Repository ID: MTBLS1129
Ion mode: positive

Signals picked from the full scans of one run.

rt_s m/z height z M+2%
324 257.972 2.7e3 - -
324 603.540 2.6e3 - -
324 790.555 2.5e3 - -
325 514.312 3.1e3 1 -
325 273.955 2.9e3 - -
325 453.166 7.0e3 1 -
325 415.210 6.7e3 - -
325 215.092 5.3e3 - -
325 219.899 3.5e3 - -
325 514.320 2.8e3 1 -
326 218.974 3.1e3 - -
327 307.128 4.4e3 - -
327 325.137 5.2e3 1 -
327 293.206 4.2e3 - -
327 230.119 3.8e3 - -
327 482.325 3.8e3 - -
327 159.076 5.5e3 - -
328 229.139 3.7e3 - -
328 168.025 4.9e3 - -
328 301.131 3.9e3 - -
328 288.197 8.3e3 - -
328 395.326 3.4e3 - -
328 344.871 2.8e3 - -
328 786.599 2.6e3 - -
329 337.234 5.3e3 1 -
329 255.945 1.1e4 - -
329 293.209 6.4e3 1 -
330 603.539 2.6e3 - -
330 468.301 2.6e3 - -
330 279.092 1.0e4 - -
330 457.228 6.4e3 1 -
330 249.918 2.7e3 - -
331 318.877 1.1e4 - -
331 188.918 1.0e4 - -
331 416.213 6.7e3 - -
331 273.954 6.3e3 - -
331 77.037 4.6e3 - -
331 100.110 4.4e3 - -
331 192.939 4.2e3 - -
331 199.943 2.6e3 - -
331 255.942 1.5e4 - -
331 539.210 1.1e4 1 -
331 310.232 3.8e3 - -
331 258.278 3.2e3 - -
332 225.911 4.4e3 - -
332 149.081 2.8e3 - -
332 318.301 7.7e3 - -
332 257.975 3.2e3 - -
332 318.297 7.8e3 1 -
332 459.376 6.7e3 1 -
332 344.872 2.8e3 - -
333 256.168 3.6e3 - -
333 272.200 9.5e3 - -
333 272.933 8.3e3 - -
333 236.999 5.1e3 - -
334 627.534 4.1e3 - -
334 218.977 2.6e3 - -
335 288.197 1.0e4 - -
335 147.034 4.4e3 - -
335 125.085 3.5e3 - -
335 156.984 2.6e3 - -
335 455.381 8.9e3 1 -
335 218.151 4.8e3 - -
335 278.027 2.6e3 - -
335 117.959 2.4e3 - -
335 455.386 8.3e3 1 -
335 273.951 2.6e3 - -
335 168.024 3.7e3 - -
335 255.010 3.3e3 - -
336 149.083 2.6e3 - -
337 175.131 6.9e3 - -
337 375.212 2.9e3 - -
337 382.315 1.4e4 1 6
337 272.933 7.8e3 - -
337 103.074 2.6e3 - -
337 253.633 8.3e3 2 -
337 104.106 7.7e3 - -
337 241.976 2.5e3 - -
338 321.128 3.2e3 - -
338 490.289 2.5e3 1 -
338 264.201 4.2e3 - -
338 303.190 2.4e3 - -
339 177.951 3.9e3 - -
339 319.157 2.5e3 - -
339 249.918 2.7e3 - -
339 350.255 4.8e3 - -
340 518.322 8.7e3 1 -
340 278.641 2.8e3 - -
341 218.148 4.1e3 - -
341 125.081 3.4e3 - -
341 542.324 5.9e3 1 -
341 389.251 2.6e3 - -
341 325.197 5.6e3 - -
341 605.550 5.0e3 1 -
342 256.954 4.5e3 - -
342 229.139 3.8e3 - -
342 167.552 3.5e3 - -
342 272.933 8.1e3 - -
342 282.277 8.0e3 - -
342 149.081 3.3e3 - -
